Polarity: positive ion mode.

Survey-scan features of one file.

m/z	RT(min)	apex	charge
728.943	2.60	4.8e3	-
552.842	2.60	4.8e3	-
655.947	2.60	4.8e3	-
721.354	2.60	4.8e3	-
791.744	2.60	4.7e3	-
690.929	2.60	4.6e3	-
679.640	2.60	4.4e3	-
626.690	2.60	4.4e3	-
840.734	2.61	3.4e4	3
831.752	2.61	3.1e4	3
829.086	2.61	2.8e4	-
715.068	2.61	2.5e4	1
715.929	2.61	2.4e4	-
626.321	2.61	1.9e4	-
720.777	2.61	1.6e4	-
844.414	2.61	1.4e4	-
694.644	2.61	1.4e4	-
838.072	2.61	1.4e4	3
810.412	2.61	1.3e4	3
625.942	2.61	1.2e4	2
836.905	2.61	1.2e4	3
831.412	2.61	9.6e3	-
717.639	2.61	9.6e3	-
608.318	2.61	9.0e3	-
707.646	2.61	8.9e3	-
652.803	2.61	8.5e3	-
712.931	2.61	8.5e3	-
626.567	2.61	7.9e3	-
399.520	2.61	7.5e3	3
788.903	2.61	7.0e3	2
843.405	2.61	7.0e3	-
789.248	2.61	6.6e3	-
846.891	2.61	6.2e3	3
594.193	2.61	6.2e3	-
838.759	2.61	6.2e3	-
676.359	2.61	6.1e3	-
642.628	2.61	5.7e3	-
671.064	2.61	5.3e3	-
713.786	2.61	5.2e3	-
844.898	2.61	4.9e3	-
676.781	2.61	4.5e3	-
718.066	2.61	4.4e3	-
642.483	2.61	6.4e3	-
229.133	2.61	6.4e3	-
745.415	2.62	1.3e4	-
392.188	2.62	6.3e3	-
273.955	2.62	5.4e3	-
403.891	2.62	4.7e3	-
605.327	2.62	4.5e3	-
574.494	2.62	7.5e3	-
383.895	2.62	6.4e3	3
373.215	2.62	5.3e3	-
790.240	2.63	2.2e4	3
456.848	2.63	1.1e4	-
457.047	2.63	7.9e3	-
456.645	2.63	7.4e3	-
634.316	2.63	7.0e3	-
574.693	2.63	5.6e3	-
570.554	2.63	5.5e3	2
575.341	2.63	5.0e3	-
646.483	2.63	4.4e3	-
677.643	2.63	3.6e4	-
677.355	2.63	3.0e4	-
677.782	2.63	2.6e4	-
592.935	2.63	2.2e4	-
285.203	2.63	2.2e4	-
593.063	2.63	2.1e4	-
592.813	2.63	1.5e4	2
863.426	2.63	1.3e4	2
948.087	2.63	1.1e4	-
678.074	2.63	9.6e3	-
863.760	2.63	9.5e3	-
476.239	2.63	9.5e3	-
475.988	2.63	8.5e3	2
592.686	2.63	8.0e3	-
948.282	2.63	6.8e3	-
357.247	2.63	6.6e3	-
948.485	2.63	5.9e3	-
569.404	2.63	5.6e3	-
470.332	2.63	5.2e3	-
796.563	2.63	5.0e3	-
646.630	2.63	5.0e3	-
790.248	2.64	2.6e4	-
790.075	2.64	2.2e4	3
740.361	2.64	1.5e4	-
593.186	2.64	1.5e4	-
677.930	2.64	1.4e4	-
740.222	2.64	1.4e4	-
740.511	2.64	1.1e4	-
677.209	2.64	1.1e4	-
740.081	2.64	1.1e4	-
863.260	2.64	9.4e3	3
789.905	2.64	7.7e3	1
740.650	2.64	6.9e3	-
948.292	2.64	6.6e3	-
390.805	2.64	1.7e4	-
390.601	2.64	1.4e4	-
488.254	2.64	1.2e4	-
391.004	2.64	9.6e3	-
494.772	2.64	8.4e3	-
